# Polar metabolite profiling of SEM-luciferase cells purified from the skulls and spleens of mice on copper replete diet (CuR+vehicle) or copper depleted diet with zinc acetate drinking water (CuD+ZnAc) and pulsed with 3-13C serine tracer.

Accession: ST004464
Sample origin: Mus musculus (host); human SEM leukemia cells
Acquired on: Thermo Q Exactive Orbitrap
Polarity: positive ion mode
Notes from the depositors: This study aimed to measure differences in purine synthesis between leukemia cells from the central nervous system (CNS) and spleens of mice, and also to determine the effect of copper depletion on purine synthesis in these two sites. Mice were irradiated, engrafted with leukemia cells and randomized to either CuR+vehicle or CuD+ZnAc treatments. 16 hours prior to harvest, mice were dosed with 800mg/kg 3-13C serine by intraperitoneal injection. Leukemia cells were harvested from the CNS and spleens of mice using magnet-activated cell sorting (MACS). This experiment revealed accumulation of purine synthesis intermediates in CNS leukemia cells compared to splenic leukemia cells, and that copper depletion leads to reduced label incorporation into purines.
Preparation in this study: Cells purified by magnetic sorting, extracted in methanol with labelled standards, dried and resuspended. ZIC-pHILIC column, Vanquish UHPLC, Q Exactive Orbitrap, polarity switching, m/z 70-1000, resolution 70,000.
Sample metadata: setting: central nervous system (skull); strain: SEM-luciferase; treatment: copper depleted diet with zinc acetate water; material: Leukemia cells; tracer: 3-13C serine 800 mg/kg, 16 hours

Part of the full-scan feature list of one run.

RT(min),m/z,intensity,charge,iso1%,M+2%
7.85,188.175,1.5e6,-,-,-
7.85,94.062,1.4e6,-,-,-
7.85,296.055,1.0e6,-,-,-
7.85,251.118,1.0e6,-,-,-
7.85,283.101,9.8e5,-,-,-
7.85,257.996,9.2e5,-,-,-
7.85,357.047,4.5e5,-,-,-
7.85,217.126,4.1e5,-,-,-
7.85,784.553,3.7e5,-,-,-
7.85,488.205,3.7e5,-,-,-
7.85,214.178,3.4e5,-,-,-
7.85,239.135,2.8e5,-,-,-
7.85,227.099,2.6e5,-,-,-
7.85,318.992,2.4e5,-,-,-
7.85,333.235,2.3e5,-,-,-
7.87,115.123,7.1e5,-,-,-
7.87,352.304,6.5e5,-,-,-
7.87,172.132,6.0e5,-,-,-
7.87,168.157,4.3e5,-,-,-
7.87,329.132,4.2e5,-,-,-
7.87,239.144,3.9e5,-,-,-
7.87,732.520,3.8e5,-,-,-
7.87,154.049,2.9e5,-,-,-
7.87,300.190,2.9e5,-,-,-
7.87,790.590,2.7e5,-,-,-
7.87,83.270,2.4e5,-,-,-
7.89,231.093,5.1e5,-,-,-
7.89,812.583,3.3e5,-,-,-
7.89,312.103,3.0e5,-,-,-
7.89,144.065,2.6e5,-,-,-
7.91,371.023,1.5e6,1,12,-
7.91,356.055,1.5e6,-,-,-
7.91,90.052,9.1e5,-,-,-
7.91,186.196,5.3e5,-,-,-
7.91,762.560,5.3e5,-,-,-
7.91,445.357,4.9e5,-,-,-
7.91,116.106,4.1e5,-,-,-
7.91,811.573,3.7e5,-,-,-
7.91,291.002,3.7e5,-,-,-
7.91,139.050,3.1e5,-,-,-
7.91,193.158,2.7e5,-,-,-
7.91,172.152,2.4e5,-,-,-
7.91,461.332,2.2e5,-,-,-
7.93,112.086,4.8e5,-,-,-
7.93,288.005,4.8e5,-,-,-
7.93,200.164,4.5e5,-,-,-
7.93,419.059,4.3e5,-,-,-
7.93,286.239,4.0e5,-,-,-
7.93,627.121,3.9e5,-,-,-
7.93,212.163,3.7e5,-,-,-
7.93,152.070,2.5e5,-,-,-
7.95,702.098,8.4e5,1,40,-
7.95,257.056,3.8e5,-,-,-
7.95,205.084,2.6e5,-,-,-
7.96,104.103,1.1e6,-,-,-
7.96,605.139,9.0e5,1,29,-
7.96,253.098,7.1e5,-,-,-
7.96,367.131,6.3e5,-,-,-
7.96,398.088,5.1e5,-,-,-
7.96,176.139,4.2e5,-,-,-
7.96,98.984,4.1e5,-,-,-
7.96,217.079,3.0e5,-,-,-
7.96,210.195,2.9e5,-,-,-
7.96,174.075,2.9e5,-,-,-
7.96,276.186,2.8e5,-,-,-
7.96,315.068,2.7e5,-,-,-
7.96,438.196,1.9e5,-,-,-
7.98,717.082,9.9e5,1,29,-
7.98,559.124,5.5e5,-,-,-
7.98,377.184,4.3e5,-,-,-
7.98,332.024,3.5e5,-,-,-
7.98,400.232,2.7e5,-,-,-
7.98,137.058,2.5e5,-,-,-
8.00,146.092,1.1e6,-,-,-
8.00,386.007,1.0e6,-,-,-
8.00,104.078,9.4e5,-,-,-
8.00,111.055,7.0e5,-,-,-
8.00,406.100,7.0e5,-,-,-
8.00,426.025,6.0e5,-,-,-
8.00,392.014,4.8e5,-,-,-
8.00,75.055,4.0e5,-,-,-
8.00,247.088,3.7e5,-,-,-
8.00,708.455,3.1e5,-,-,-
8.00,89.107,2.8e5,-,-,-
8.00,338.071,2.5e5,-,-,-
8.00,328.095,1.8e5,-,-,-
8.02,97.028,8.6e5,-,-,-
8.02,106.111,8.2e5,-,-,-
8.02,820.116,8.0e5,-,-,-
8.02,228.108,5.0e5,-,-,-
8.02,195.122,4.6e5,-,-,-
8.02,173.200,3.9e5,-,-,-
8.02,517.087,3.7e5,-,-,-
8.02,413.007,2.9e5,-,-,-
8.02,87.016,2.9e5,-,-,-
8.02,77.236,2.7e5,-,-,-
8.02,154.100,2.0e5,-,-,-
8.04,686.064,1.0e6,1,40,-
8.04,805.132,7.8e5,-,-,-
8.04,811.080,4.6e5,-,-,-
8.04,104.118,3.3e5,-,-,-
8.04,323.967,3.0e5,-,-,-
8.04,162.075,2.9e5,-,-,-
8.04,703.541,2.6e5,-,-,-
8.04,234.093,2.2e5,-,-,-
8.06,169.058,1.5e6,-,-,-
8.06,620.047,1.2e6,-,-,-
8.06,169.985,9.2e5,-,-,-
8.06,480.053,6.0e5,-,-,-
8.06,420.309,3.3e5,-,-,-
8.06,221.000,3.1e5,-,-,-
8.06,233.108,3.0e5,-,-,-
8.06,250.086,3.0e5,-,-,-
8.06,169.169,2.9e5,-,-,-
8.08,473.056,1.5e6,-,-,-
8.08,73.790,1.5e6,-,-,-
8.08,105.104,1.3e6,-,-,-
8.08,590.079,1.2e6,-,-,-
8.08,73.788,1.2e6,-,-,-
8.08,522.087,1.1e6,-,-,-
8.08,833.115,1.0e6,-,-,-
8.08,130.043,9.2e5,-,-,-
8.08,245.074,7.7e5,-,-,-
8.08,281.130,4.6e5,-,-,-
8.08,437.067,3.4e5,-,-,-
8.08,428.011,3.3e5,-,-,-
8.08,97.027,3.2e5,-,-,-
8.08,120.080,2.9e5,-,-,-
8.10,542.034,5.6e5,-,-,-
8.10,164.091,3.2e5,-,-,-
8.10,340.068,3.1e5,-,-,-
8.12,110.027,1.5e6,-,-,-
8.12,495.080,5.8e5,-,-,-
8.12,106.086,5.5e5,-,-,-
8.12,593.547,5.1e5,-,-,-
8.14,130.044,1.3e6,-,-,-
8.14,525.010,1.1e6,-,-,-
8.14,656.055,9.7e5,-,-,-
8.14,457.550,7.6e5,-,-,-
8.14,709.072,6.6e5,-,-,-
8.14,351.040,6.4e5,-,-,-
8.14,149.999,6.2e5,-,-,-
8.14,576.376,5.9e5,-,-,-
8.14,80.964,4.8e5,-,-,-
8.14,584.083,4.6e5,-,-,-
8.14,560.044,4.1e5,-,-,-
8.14,73.901,4.1e5,-,-,-
8.14,73.900,3.6e5,-,-,-
8.14,87.679,1.8e5,-,-,-
8.16,824.063,1.4e6,1,45,-
8.16,332.547,1.1e6,-,-,-
8.16,802.081,1.0e6,1,44,-
8.16,957.610,9.3e5,1,77,-
8.16,895.099,9.3e5,2,86,-
8.16,697.068,8.3e5,-,-,-
8.16,944.127,7.2e5,1,45,-
8.16,698.067,6.2e5,-,-,-
8.16,289.227,5.6e5,-,-,-
8.16,851.610,5.1e5,-,-,-
8.16,419.293,4.6e5,-,-,-
8.16,384.130,3.7e5,-,-,-
8.17,770.583,1.3e6,2,89,-
8.17,634.559,1.0e6,-,-,-
8.17,768.089,9.2e5,-,-,-
8.17,574.530,7.1e5,-,-,-
8.17,710.094,6.3e5,-,-,-
8.17,626.547,5.6e5,-,-,-
8.17,759.576,5.2e5,-,-,-
8.17,185.058,4.9e5,-,-,-
8.17,563.539,4.3e5,-,-,-
8.17,668.093,3.3e5,-,-,-
8.19,688.555,1.1e6,1,65,-
8.19,538.987,9.3e5,-,-,-
8.19,648.028,8.9e5,-,-,-
8.19,400.006,8.8e5,-,-,-
8.19,637.037,7.3e5,-,-,-
8.19,104.078,7.3e5,-,-,-
8.19,699.544,6.7e5,-,-,-
8.19,656.557,4.7e5,-,-,-
8.19,413.985,4.6e5,-,-,-
8.19,689.055,4.5e5,-,-,-
8.19,245.059,4.2e5,-,-,-
8.19,574.031,4.1e5,-,-,-
8.19,531.041,3.6e5,-,-,-
8.19,755.059,3.6e5,-,-,-
8.19,709.571,3.4e5,-,-,-
8.19,266.080,2.9e5,-,-,-
8.19,708.455,2.3e5,-,-,-
8.21,393.058,9.5e5,-,-,-
8.21,126.030,8.2e5,-,-,-
8.21,554.046,7.5e5,-,-,-
8.21,569.075,3.2e5,-,-,-
8.21,380.148,2.7e5,-,-,-
8.23,190.118,1.5e6,-,-,-
8.23,130.044,1.5e6,-,-,-
8.23,124.058,1.4e6,-,-,-
8.23,427.043,1.0e6,-,-,-
8.23,125.983,9.9e5,-,-,-
8.23,524.017,7.9e5,-,-,-
8.23,163.977,6.2e5,-,-,-
8.23,232.077,4.5e5,-,-,-
8.23,476.041,4.5e5,-,-,-
8.23,130.058,3.0e5,-,-,-
8.25,147.124,7.8e5,-,-,-
8.25,252.028,7.7e5,-,-,-
8.25,646.974,4.2e5,-,-,-
8.25,259.099,1.8e5,-,-,-
8.27,220.078,1.5e6,-,-,-
8.27,146.980,1.2e6,-,-,-
8.27,229.114,5.6e5,-,-,-
8.27,247.051,2.4e5,-,-,-
8.27,118.049,2.2e5,-,-,-
8.29,147.084,1.0e6,-,-,-
8.29,192.049,6.6e5,-,-,-
8.29,130.056,5.7e5,-,-,-
8.29,126.031,3.9e5,-,-,-
8.29,75.055,2.5e5,-,-,-
8.31,261.137,7.3e5,-,-,-
8.31,173.091,4.8e5,-,-,-
8.31,389.158,4.5e5,-,-,-
8.31,189.030,4.2e5,-,-,-
8.31,211.069,3.5e5,-,-,-
8.31,362.170,3.5e5,-,-,-
8.31,174.039,3.5e5,-,-,-
8.33,344.049,8.7e5,-,-,-
8.33,723.114,4.6e5,-,-,-
8.33,144.065,3.7e5,-,-,-
8.33,337.065,2.8e5,-,-,-
8.33,71.939,1.7e5,-,-,-
8.35,268.077,6.8e5,-,-,-
8.35,316.046,6.4e5,-,-,-
8.35,95.012,6.4e5,-,-,-
8.35,360.044,6.3e5,-,-,-
8.35,301.102,5.6e5,-,-,-
8.35,521.960,4.7e5,-,-,-
8.35,680.447,4.7e5,-,-,-
8.35,113.023,4.7e5,-,-,-
8.35,337.080,4.4e5,-,-,-
8.35,131.162,3.8e5,-,-,-
8.35,204.085,3.7e5,-,-,-
8.35,369.067,3.6e5,-,-,-
8.35,507.031,3.5e5,-,-,-
8.35,625.049,3.1e5,-,-,-
8.35,362.061,2.9e5,-,-,-
8.35,137.045,2.7e5,-,-,-
8.35,338.071,2.5e5,-,-,-
8.35,214.089,2.4e5,-,-,-
8.36,323.131,1.1e6,1,18,-
8.36,158.153,9.5e5,-,-,-
8.36,198.052,6.7e5,-,-,-
8.36,394.057,5.1e5,-,-,-
8.36,354.113,4.6e5,-,-,-
8.36,373.019,4.3e5,-,-,-
8.36,189.086,3.6e5,-,-,-
8.36,217.063,3.5e5,-,-,-
8.36,74.023,3.4e5,-,-,-
8.36,131.081,3.2e5,-,-,-
8.36,388.009,2.7e5,-,-,-
8.36,70.065,1.9e5,-,-,-
8.38,217.079,1.5e6,-,-,-
8.38,333.093,9.5e5,-,-,-
8.38,270.046,9.0e5,-,-,-
8.38,104.113,4.6e5,-,-,-
8.38,112.050,4.1e5,-,-,-
8.38,377.068,3.2e5,-,-,-
8.38,762.560,2.9e5,-,-,-
8.38,210.059,2.7e5,-,-,-
8.38,111.007,2.3e5,-,-,-
8.38,280.093,2.0e5,-,-,-
8.40,284.070,8.8e5,-,-,-
8.40,199.020,6.9e5,-,-,-
8.40,360.133,5.7e5,-,-,-
8.40,104.136,4.9e5,-,-,-
8.40,486.042,4.0e5,-,-,-
8.40,135.064,3.8e5,-,-,-
8.40,138.054,3.0e5,-,-,-
8.42,224.056,7.9e5,-,-,-
8.42,74.023,7.2e5,-,-,-
8.42,365.086,4.3e5,-,-,-
8.42,235.629,3.6e5,-,-,-
8.42,306.252,3.3e5,-,-,-
8.42,178.122,3.0e5,-,-,-
8.42,811.572,2.9e5,-,-,-
8.42,158.080,2.7e5,-,-,-
8.42,696.109,2.4e5,-,-,-
8.42,333.233,2.3e5,-,-,-
8.42,280.082,2.3e5,-,-,-
8.42,336.312,2.1e5,-,-,-
8.42,437.066,2.0e5,-,-,-
8.44,378.064,1.2e6,1,16,-
8.44,393.083,1.0e6,-,-,-
8.44,383.020,8.8e5,-,-,-
8.44,361.155,5.9e5,-,-,-
8.44,342.087,5.6e5,-,-,-
8.44,157.060,4.8e5,-,-,-
8.44,233.072,4.0e5,-,-,-
8.44,276.062,3.3e5,-,-,-
8.44,758.536,3.1e5,-,-,-
8.44,377.010,2.8e5,-,-,-
8.44,159.112,2.1e5,-,-,-
8.46,190.070,8.6e5,-,-,-
8.46,412.019,7.7e5,-,-,-
8.46,649.431,6.0e5,-,-,-
8.46,104.079,4.6e5,-,-,-
8.46,245.071,3.3e5,-,-,-
8.46,263.079,2.8e5,-,-,-
8.46,216.083,2.1e5,-,-,-
8.48,348.073,9.7e5,-,-,-
8.48,308.086,7.9e5,-,-,-
8.48,471.005,5.8e5,-,-,-
8.48,191.065,5.6e5,-,-,-
8.48,86.060,4.4e5,-,-,-
8.48,116.106,3.7e5,-,-,-
8.48,304.102,2.6e5,-,-,-
8.48,314.096,1.4e5,-,-,-
8.50,160.060,1.2e6,-,-,-
8.50,168.043,5.8e5,-,-,-
8.50,244.160,4.2e5,-,-,-
8.50,428.011,3.8e5,-,-,-
8.50,365.978,2.7e5,-,-,-
8.52,155.042,9.3e5,-,-,-
8.52,103.131,5.0e5,-,-,-
8.52,204.132,4.8e5,-,-,-
8.52,229.195,3.1e5,-,-,-
8.54,508.077,9.4e5,-,-,-
8.54,425.021,8.0e5,-,-,-
8.54,269.099,4.2e5,-,-,-
8.56,473.132,6.3e5,-,-,-
8.56,420.309,3.9e5,-,-,-
8.57,104.110,1.1e6,-,-,-
8.57,587.101,9.5e5,-,-,-
8.57,371.023,6.3e5,-,-,-
8.57,172.060,6.2e5,-,-,-
8.57,478.012,5.8e5,-,-,-
8.57,347.001,5.4e5,-,-,-
8.57,266.115,4.2e5,-,-,-
8.59,663.089,7.8e5,-,-,-
8.59,295.102,6.8e5,-,-,-
8.61,500.050,1.2e6,-,-,-
8.61,372.052,1.0e6,-,-,-
8.61,118.061,8.9e5,-,-,-
8.61,309.076,5.9e5,-,-,-
8.61,80.049,5.4e5,-,-,-
8.61,462.038,5.3e5,-,-,-
8.61,272.164,3.6e5,-,-,-
8.63,645.071,1.3e6,-,-,-
8.63,639.090,6.9e5,-,-,-
8.63,192.023,6.4e5,-,-,-
8.63,130.089,6.3e5,-,-,-
8.63,91.713,5.2e5,-,-,-
8.65,331.056,1.4e6,-,-,-
8.65,493.044,1.4e6,-,-,-
8.65,150.066,1.3e6,-,-,-
8.65,629.093,1.3e6,-,-,-
8.65,536.058,1.1e6,-,-,-
8.65,484.072,9.8e5,-,-,-
8.65,384.095,8.6e5,-,-,-
8.65,521.084,7.1e5,-,-,-
8.65,609.139,6.4e5,-,-,-
8.65,145.169,5.3e5,-,-,-
8.65,130.058,4.0e5,-,-,-
8.67,86.096,1.3e6,-,-,-
8.67,148.048,1.3e6,-,-,-
8.67,828.139,6.5e5,-,-,-
8.67,353.008,5.5e5,-,-,-
8.67,136.063,5.3e5,-,-,-
8.67,91.713,4.9e5,-,-,-
8.69,623.114,1.4e6,-,-,-
8.69,339.092,1.3e6,-,-,-
8.69,546.066,1.2e6,-,-,-
8.69,353.092,1.0e6,-,-,-
8.69,830.180,8.7e5,-,-,-
8.69,812.161,8.4e5,1,63,-
8.69,166.026,8.3e5,-,-,-
8.69,529.052,7.9e5,-,-,-
8.69,80.973,5.7e5,-,-,-
8.69,130.010,5.2e5,-,-,-
8.69,317.069,4.4e5,-,-,-
8.71,156.041,1.5e6,-,-,-
8.71,713.156,1.5e6,-,-,-
8.71,538.010,8.1e5,-,-,-
8.71,353.080,7.1e5,-,-,-
8.71,703.147,6.6e5,-,-,-
8.71,550.171,6.4e5,-,-,-
8.73,532.088,9.7e5,-,-,-
8.73,228.087,8.1e5,-,-,-
8.73,586.062,4.8e5,-,-,-
8.75,538.100,1.4e6,-,-,-
8.77,395.139,7.8e5,-,-,-
8.77,110.057,7.5e5,-,-,-
8.77,427.081,6.4e5,-,-,-
8.77,111.055,3.9e5,-,-,-
8.80,548.108,1.4e6,-,-,-
8.80,184.088,1.2e6,-,-,-
8.80,88.112,1.1e6,-,-,-
8.80,550.049,7.8e5,-,-,-
8.80,157.080,6.4e5,-,-,-
8.80,582.176,5.1e5,-,-,-
8.80,412.091,3.1e5,-,-,-
8.82,70.065,1.0e6,-,-,-
